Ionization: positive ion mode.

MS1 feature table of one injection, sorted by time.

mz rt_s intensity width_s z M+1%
478.293 705 2.5e1 8 - -
113.015 706 2.0e1 5 - -
1103.811 707 3.1e1 7 2 99
1102.566 707 2.1e1 6 2 129
909.483 708 2.3e1 9 - -
113.965 708 3.7e1 35 - -
140.995 708 2.2e1 15 - -
115.966 709 2.6e1 12 - -
1102.821 709 2.6e1 8 - -
454.294 709 5.5e1 6 1 29
139.991 710 4.4e1 6 - -
184.987 711 2.8e1 11 - -
415.230 714 3.5e1 6 - -
507.269 715 7.3e1 10 - -
471.249 715 6.5e1 10 - -
434.243 715 2.5e1 3 - -
337.269 715 2.3e1 7 - -
455.212 716 6.5e1 7 - -
141.958 716 2.3e1 4 - -
486.150 716 2.1e1 5 - -
529.258 716 6.5e1 9 - -
508.274 716 2.6e1 9 - -
415.225 717 4.5e1 5 - -
253.049 717 3.0e1 4 - -
865.464 717 1.9e1 7 - -
336.261 718 7.6e1 7 - -
261.223 718 4.8e1 8 - -
115.966 718 2.2e1 4 - -
909.480 719 3.2e1 7 - -
545.387 720 5.4e1 6 - -
455.220 721 3.1e1 5 - -
484.388 722 2.4e1 5 - -
313.253 723 5.4e1 5 - -
445.313 723 4.9e1 6 - -
677.369 723 3.2e1 8 1 50
379.307 723 2.7e1 4 - -
440.360 723 2.5e1 5 - -
331.287 723 2.0e1 5 - -
110.018 724 3.1e1 41 - -
677.381 724 3.8e1 7 - -
